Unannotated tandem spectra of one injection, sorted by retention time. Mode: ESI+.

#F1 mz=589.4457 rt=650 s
>50%: [589.4437]
<15%: [137.0268	156.0745	165.0561	186.0836	207.0786	211.0594	212.0709	235.2081	266.1333	303.1551	305.1677	362.3450	367.1432	419.2306	463.3008	464.2936	479.2674	574.5203	586.4571	587.4401	587.5590]

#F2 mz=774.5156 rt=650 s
>50%: [774.5142]
15-50%: [184.0750]
<15%: [242.1566	249.1097	260.1628	270.1436	277.1851	288.1611	304.1535	306.1715	316.1581	334.1649	352.1746	430.2242	543.3426	602.3683	654.4670	662.3900	713.4600	714.4941	715.4915	772.5002]

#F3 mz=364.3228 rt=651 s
>50%: [364.3201]
<15%: [96.0793	105.0676	121.0879	125.0029	126.0888	134.0943	136.0770	136.1111	137.0815	138.0881	140.0733	184.0733	234.1935	318.3139	328.2994	346.3048	347.2893	351.7925	362.2410	362.3119	362.7653]

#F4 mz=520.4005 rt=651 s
>50%: [520.3977]
15-50%: [208.1332	250.1438]
<15%: [133.1035	135.1152	137.0581	142.9365	149.0966	150.1010	190.1204	191.1082	197.1607	197.2249	278.1356	289.1789	362.2768	499.8344	500.2913	517.3751	517.4573	517.5430	518.3901]

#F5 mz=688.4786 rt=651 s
>50%: [233.0785	251.0912	269.1000	688.4730]
15-50%: [187.0771	205.0853	223.0961	252.0956	308.1487	459.2753	516.3314	519.2905	628.4578	631.4152	632.4220	686.4551]
<15%: [177.0914	184.0739	189.0904	325.1664	571.3836	685.4312]

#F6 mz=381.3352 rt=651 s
>50%: [381.3328]
<15%: [178.1292	184.0729	211.1438	225.1668	239.1759	315.9386	338.3508	365.3251	378.3422	379.3261]

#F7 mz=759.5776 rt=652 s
>50%: [759.5757]
15-50%: [184.0733	647.4490]
<15%: [104.1049	251.1850	256.2631	282.2453	350.2204	363.2202	401.2970	421.3155	535.3242	648.4522	649.4557	736.0788	742.4973	755.4390	756.5000	756.5587	757.4226	757.4942	757.5648]

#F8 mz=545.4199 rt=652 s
>50%: [545.4176]
<15%: [142.0632	199.0970	210.1669	218.1556	230.1844	231.1752	292.1282	305.1170	333.1709	347.1881	419.2806	542.3455	543.3860	543.5511]

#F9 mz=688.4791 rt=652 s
>50%: [251.0918	688.4782]
15-50%: [187.0748	205.0855	233.0817	269.1021	325.1652	519.2925	631.4197	686.4562]
<15%: [159.0789	177.0886	184.0741	189.0918	223.0956	244.1338	252.0957	270.1055	308.1498	459.2758	460.2775	571.3932]

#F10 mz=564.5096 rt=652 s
>50%: [564.5109]
15-50%: [150.1273	168.1384	210.1591	561.4844	562.4987	562.5438]
<15%: [96.0551	142.9407	169.1404	184.0639	186.1474	196.1829	289.1825	315.1837	423.3496	441.3193	465.3865	524.2809	526.4568	543.5735	561.3990]

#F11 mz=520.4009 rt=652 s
>50%: [520.3981]
15-50%: [250.1450	278.1396]
<15%: [109.0636	149.0994	180.0990	181.1226	190.1280	191.1052	196.1831	208.1293	209.1185	232.1270	271.1580	279.1371	296.1514	408.2778	517.3859	517.4456	517.5422	517.8340	518.5428]

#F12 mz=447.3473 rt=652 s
>50%: [219.1376	447.3471]
15-50%: [220.1390]
<15%: [108.0855	121.1022	131.0838	132.0924	135.0790	144.0994	149.0943	159.1148	160.1178	163.0756	189.1258	301.6702	444.3424	444.4556	445.3184	445.3682]

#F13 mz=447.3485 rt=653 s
>50%: [447.3470]
15-50%: [159.1174	219.1379]
<15%: [121.1012	133.1019	135.0854	142.9041	143.0848	144.0937	156.0904	161.0997	163.0755	173.1320	177.1311	183.1168	191.1420	201.1290	220.1406	405.3251	427.3520	444.2889	445.3747]

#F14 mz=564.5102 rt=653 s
>50%: [564.5063]
15-50%: [142.9377	150.1275	168.1385	193.1297	210.1592	562.4029]
<15%: [133.1024	140.0825	169.0973	184.0694	209.1369	267.2626	386.7600	441.3185	523.2759	548.5510	561.4041	561.5293	561.5547	562.3448	562.5261]

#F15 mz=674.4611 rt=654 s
>50%: [672.5411	674.4573]
15-50%: [116.0704	133.0978	163.1137	171.0615	183.0974	184.0704	237.1158	238.1149	250.1474	275.2367	294.1352	335.2412	399.2580	529.3718	558.3863	587.5416	605.4030	671.4528	672.3228	672.4589]

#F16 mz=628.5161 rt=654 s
>50%: [485.3503	626.4243	626.5762	628.5095]
15-50%: [135.1132	151.1468	165.0924	184.0704	231.1813	283.2583	289.2733	300.2661	359.2029	457.3389	486.3502	546.2059	611.4734	625.4451	625.5587	626.6202	626.8427]

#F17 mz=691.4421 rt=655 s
>50%: [688.4746	691.4396]
15-50%: [184.0739	251.0918	689.4792]
<15%: [187.0767	205.0847	206.0884	223.0947	233.0828	244.1368	252.0957	262.1406	269.1024	308.1494	407.1618	516.3356	519.2856	628.4517	629.4650	631.4163	632.4332]

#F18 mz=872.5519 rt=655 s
>50%: [872.5508]
15-50%: [184.0728	390.1924	606.3960	813.5374]
<15%: [117.0990	271.1773	326.1784	344.1927	354.1662	372.1888	381.9371	433.3283	700.3877	760.4253	785.5089	792.5604	812.5219	856.6475	869.6012	870.1424	870.6640]

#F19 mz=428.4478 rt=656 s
>50%: [428.4463]
15-50%: [165.0920]
<15%: [111.1274	166.0959	177.1235	191.1090	191.1409	220.1375	411.2323	425.3617	426.3034	426.4302]

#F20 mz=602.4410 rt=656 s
>50%: [207.0659	225.0752]
15-50%: [161.0587	179.0703	433.2548	493.2759	545.3804	600.4291	602.4377]
<15%: [133.0644	180.0705	189.0539	197.0787	226.0771	281.1402	299.1492	321.1321	377.1963	381.1494	411.2718	490.3100	546.3826]

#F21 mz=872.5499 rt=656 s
>50%: [872.5505]
15-50%: [184.0716	812.5156]
<15%: [145.1045	308.1657	326.1704	344.1859	344.2243	345.1876	354.1688	372.1820	390.1904	391.2021	408.2096	696.4536	701.4103	712.5713	759.5676	813.5370	814.5456	869.5841	870.6661]

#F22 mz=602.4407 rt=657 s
>50%: [207.0651	225.0761]
15-50%: [161.0595	179.0697	189.0556	433.2563	545.3805	602.4373]
<15%: [133.0640	208.0687	226.0809	299.1470	321.1300	381.1529	411.2748	434.2569	488.2967	489.3156	490.3144	493.2776	546.3831	600.4211]

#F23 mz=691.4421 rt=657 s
>50%: [688.4720	691.4423]
15-50%: [205.0860	233.0816	251.0912	689.4788]
<15%: [157.1008	161.0977	177.0916	184.0755	187.0750	189.0866	216.1409	252.0956	262.1496	404.2056	516.3267	519.2917	576.3545	629.4470	631.4255	632.4489]

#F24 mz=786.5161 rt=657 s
>50%: [786.5118]
15-50%: [184.0739]
<15%: [272.1618	282.1470	300.1603	318.1698	319.1786	328.1559	346.1639	364.1802	502.2443	604.5405	614.3624	615.3804	666.4724	674.3854	726.4961	727.5249	766.5654	783.5239	784.4976	784.5750]

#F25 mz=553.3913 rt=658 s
>50%: [553.3879]
15-50%: [550.4937	551.4949]
<15%: [105.0694	109.0967	133.1003	150.1300	151.1311	166.0311	168.1375	210.1571	215.1463	279.1764	316.2900	432.2688	529.3007	534.4985	550.6205	551.3008	551.3470	551.4546	551.6217]

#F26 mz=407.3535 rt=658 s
>50%: [407.3537]
15-50%: [141.0545]
<15%: [109.1010	141.0794	156.0108	193.1176	344.1431	347.3376	348.3242	385.7475	389.3300	390.3458	405.2586	405.3399]

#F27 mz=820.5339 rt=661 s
>50%: [184.0734]
15-50%: [820.5306]
<15%: [53.9180	125.0016	153.0738	159.1504	197.2363	235.1901	256.1741	276.8785	277.1791	364.2063	635.5323	636.5247	762.5453	763.5485	768.6003	788.4825	816.6453	817.5645	818.5350	818.6222]

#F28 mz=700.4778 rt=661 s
>50%: [700.4745]
15-50%: [320.1494]
<15%: [150.0910	173.0598	228.1381	246.1474	247.1271	256.1337	257.1371	274.1436	284.1345	302.1374	303.1425	321.1496	416.2038	528.3290	529.3345	588.3519	589.3505	640.4553	641.4517	642.4603]

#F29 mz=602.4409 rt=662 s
>50%: [602.4384]
15-50%: [225.0747	490.3073]
<15%: [130.1658	136.0880	151.0751	168.0472	179.0658	207.0653	259.1558	321.1357	371.2237	378.1975	433.2548	491.3103	545.3772	582.4624	599.4144	599.5521	600.4222	600.5208	600.5647]

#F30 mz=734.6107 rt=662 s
>50%: [734.6088]
15-50%: [181.0480	253.0716]
<15%: [133.0634	163.0731	174.1281	184.0715	207.0637	209.0788	235.0641	271.0811	383.2014	449.2158	450.2188	495.3324	560.5060	561.3461	562.3359	673.4604	731.6137	732.5371	732.5931]

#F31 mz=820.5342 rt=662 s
>50%: [184.0724]
15-50%: [277.1817	820.5228]
<15%: [101.1379	137.0566	146.1164	239.1288	260.8362	327.2372	432.2650	534.2708	603.4932	636.5233	648.3615	664.9256	759.5003	762.5525	764.5549	788.5038	817.6416	818.5703	818.6442]

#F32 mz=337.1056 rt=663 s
>50%: [337.1044]
<15%: [179.1754	195.1804	256.2630	293.1702	335.1332	335.2311	335.2602	335.3380]

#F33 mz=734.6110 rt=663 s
>50%: [734.6074]
<15%: [145.1022	163.0757	181.0508	207.0624	209.0811	225.0716	253.0714	271.0774	279.0898	288.1933	289.2045	383.2098	495.3321	561.3342	607.4590	673.4601	716.5893	722.5612	730.5809	731.5610	732.5894]

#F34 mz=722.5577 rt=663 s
>50%: [184.0730	720.5952]
15-50%: [719.5828]
<15%: [130.0795	149.1360	185.0789	196.0677	204.1375	240.2402	288.1956	333.1652	364.2588	394.2705	409.2948	410.3295	411.2614	581.4984	627.9108	661.4632	718.5005	720.5006	720.9843]

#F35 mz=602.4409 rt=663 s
>50%: [600.4227	602.4412]
15-50%: [128.0416	129.0721	133.0634	142.9395	149.1281	161.0582	173.9104	179.0660	199.0953	244.1804	321.1255	433.2537	489.3054	490.3194	491.3077	493.2845	545.3784	583.4177	599.5665	600.5720]

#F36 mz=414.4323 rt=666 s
>50%: [414.4309]
<15%: [107.0871	301.1558	344.2951	367.3292	396.4178	412.2956]

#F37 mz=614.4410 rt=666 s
>50%: [614.4379]
15-50%: [502.3125]
<15%: [163.1159	184.0735	204.1458	237.2177	295.2249	298.3118	302.2863	303.2906	316.1154	372.1769	390.1925	400.9447	421.0789	503.3198	609.5038	611.3110	611.4200	611.5281	611.6169	612.5852]

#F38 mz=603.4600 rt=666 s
>50%: [603.4584]
15-50%: [600.5614	601.4688]
<15%: [177.0874	179.0705	207.0642	208.0709	225.0686	259.0757	299.1677	337.2365	407.2529	455.3325	456.3378	497.3755	528.4016	600.4227	600.5214	601.4109]

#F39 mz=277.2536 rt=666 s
>50%: [277.2516]
15-50%: [136.0902]
<15%: [109.1052	137.0928	138.1010	147.1152	149.0223	149.0938	177.1301	189.8684	195.9977	212.0161	256.0753	275.1615	275.2345]

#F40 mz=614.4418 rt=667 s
>50%: [614.4391]
15-50%: [502.3152]
<15%: [221.1268	231.0968	302.2837	316.1126	335.1200	352.2018	372.1770	373.1791	390.1873	391.1905	428.2375	446.2446	503.3172	504.3218	558.3732	559.3834	611.4442	611.5833	612.4175	612.5580]

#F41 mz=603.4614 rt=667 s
>50%: [603.4573]
<15%: [107.0892	142.9414	156.0751	199.0969	201.1323	295.2711	365.1316	463.3058	589.6265	601.4527	601.5815]

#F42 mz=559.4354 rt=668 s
>50%: [559.4317]
15-50%: [557.4367]
<15%: [168.1403	171.1065	419.2689	539.4080	556.5485	557.3674]

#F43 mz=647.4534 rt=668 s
>50%: [647.4520]
15-50%: [535.3240]
<15%: [142.0610	181.1032	200.0966	306.2336	337.1049	405.1921	406.2007	423.1993	424.1982	481.2904	517.3170	518.3223	536.3277	537.3174	601.0497	643.4321	644.2954	644.5286	644.5995	645.4836]

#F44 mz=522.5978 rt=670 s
>50%: [522.5969]
<15%: [142.9382	193.1326	270.3141	298.3563	317.1862	329.2080	381.2878	490.2000	491.2440	493.2369	499.8273	506.2198	517.8433	519.2433	519.3646	520.2444	520.3792	520.4720]

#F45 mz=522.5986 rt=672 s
>50%: [522.5968]
15-50%: [519.3615]
<15%: [142.9379	177.1150	196.1853	270.3229	298.3386	299.3471	311.2935	481.8325	491.1967	492.2596	519.2383	520.2352	520.3648	520.4759]

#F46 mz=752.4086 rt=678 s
>50%: [709.3810	710.3840	711.3803]
15-50%: [712.3822]
<15%: [568.5288	574.5137	586.5403	587.5504	693.3495	713.3851	748.6219	749.6232	750.5406	750.6235]

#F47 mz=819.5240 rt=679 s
>50%: [819.5254]
15-50%: [184.0729	323.1084	759.5003	816.5613	817.5654]
<15%: [159.1468	259.0982	265.1078	283.1223	284.1198	305.0998	502.4207	635.5271	645.4193	647.3726	707.4067	756.5467	760.5270	761.5153	815.5470	817.6779]

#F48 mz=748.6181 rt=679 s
>50%: [709.3799]
15-50%: [710.3832	711.3790	748.6195]
<15%: [586.5430	587.5443	693.3470	694.3477	712.3821	746.5491	746.6155]

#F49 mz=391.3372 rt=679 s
>50%: [391.3358]
15-50%: [149.0227]
<15%: [137.1359	164.8495	168.0955	170.0531	173.1344	185.1315	191.8936	196.1208	209.0239	211.1463	225.1613	227.1400	235.1523	251.1817	253.1588	253.1971	293.2246	337.2763	389.2930	389.3471]

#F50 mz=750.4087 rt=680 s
>50%: [709.3795]
15-50%: [710.3853	711.3804	712.3832]
<15%: [693.3472	695.3501	713.3826	748.6241	750.4032]

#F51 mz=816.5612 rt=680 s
>50%: [816.5594]
15-50%: [184.0727	277.1063	287.0944	305.0999	323.1112	647.3819	700.4857	704.4240	757.5414	759.4995	760.5072	813.5665	814.5582]
<15%: [231.1006	295.1200	306.1096	379.1751	753.5510	754.5398	755.5355	756.5340]

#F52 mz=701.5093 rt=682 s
>50%: [701.5089]
15-50%: [698.4846]
<15%: [157.0835	186.1328	246.1705	249.0748	281.8081	375.1851	431.2517	459.3162	460.3212	487.3174	505.3178	589.3789	591.4031	602.0251	633.4403	697.5812	698.4363	698.6411	698.9958	699.5070]

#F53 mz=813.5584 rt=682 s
>50%: [184.0750	813.5588]
15-50%: [195.0879	259.1001	287.0906	288.1670	293.1721	305.1058	316.1567	323.1124	344.1457	360.1490	362.1576	453.2525	561.3419	565.3682	642.7947	644.4160	701.4315	755.5200	756.5370	757.5338]

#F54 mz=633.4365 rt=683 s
>50%: [633.4342]
15-50%: [521.3076	631.4965]
<15%: [162.9120	164.9184	173.0225	208.1323	223.0623	241.0981	336.1985	409.1796	428.2767	465.2590	466.2625	467.2596	522.3060	522.3463	523.3269	524.3383	630.4395	631.5816	631.6164]

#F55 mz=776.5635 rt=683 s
>50%: [776.5626]
15-50%: [184.0712	774.6360]
<15%: [337.1165	533.2831	663.3947	693.9819	763.5432	773.3553	773.4644	773.5486	773.5953	774.5046	774.8382]

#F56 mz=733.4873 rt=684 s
>50%: [733.4855]
<15%: [189.0904	205.0900	235.0944	236.0943	279.0841	280.0861	355.1732	449.2170	505.2636	509.2454	561.3412	563.3552	618.4037	619.4150	621.3620	622.3712	623.3762	673.4600	677.4187	730.5235	731.5393]

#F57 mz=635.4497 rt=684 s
>50%: [633.4335	635.4485]
15-50%: [523.3184]
<15%: [177.1056	326.2711	337.1200	409.1844	411.1933	449.2537	449.2863	468.2729	469.3473	521.3062	522.3077	524.3273	632.4335	632.5760	633.1886	633.6094]

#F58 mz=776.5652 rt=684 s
>50%: [776.5618]
<15%: [149.0941	184.0763	249.1688	253.2002	265.1465	333.1568	348.2883	449.3802	473.0727	489.3138	494.3075	571.7032	635.5167	773.3788	773.6470	774.3622	774.5147	774.6196]

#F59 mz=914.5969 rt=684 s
>50%: [914.5970]
15-50%: [418.1856]
<15%: [248.1151	275.1252	308.1702	326.1780	354.1697	360.1877	372.1769	378.1816	400.1816	419.2609	469.3618	506.4362	683.4244	776.5645	794.5313	798.4910	854.5673	856.5660	856.6030	912.6268]

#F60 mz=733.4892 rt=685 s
>50%: [733.4868]
15-50%: [279.0853	673.4644]
<15%: [207.0999	217.0866	233.0819	235.0974	251.0930	261.0739	280.0900	297.0968	298.1023	561.3373	562.3396	617.4038	618.3961	621.3638	622.3677	674.4670	675.4655	730.5226	731.5292]

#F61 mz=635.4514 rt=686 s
>50%: [635.4482]
15-50%: [523.3246	633.4398]
<15%: [326.2633	353.2366	354.2350	355.3192	404.2242	409.1852	410.1870	411.1912	469.3595	521.3110	522.3098	524.3283	525.3282	579.3915	632.4370	632.4964	633.5378]

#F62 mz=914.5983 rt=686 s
>50%: [914.5923]
<15%: [332.1845	354.1728	360.1809	372.1808	373.1765	374.1723	382.1685	391.2041	400.1763	418.1864	419.1835	572.3879	742.4528	746.5839	777.5686	796.5642	854.5788	855.5954	856.6024	910.6151	911.6631]

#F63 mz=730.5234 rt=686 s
>50%: [279.0865	673.4628	730.5222]
15-50%: [207.1023	233.0787	235.0961	251.0898	261.0746	280.0881	297.0963	353.1557	561.3375	617.4018	618.3984	621.3581	674.4673	727.5144]
<15%: [189.0910	215.0697	217.0853	505.2672	562.3436]

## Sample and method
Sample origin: Cyanobacteria
MS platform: maXis
Preparation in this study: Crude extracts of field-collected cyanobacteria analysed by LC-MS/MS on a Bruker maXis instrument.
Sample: method: maXis LC-MS/MS; material: field-collected marine cyanobacteria crude extract
Study: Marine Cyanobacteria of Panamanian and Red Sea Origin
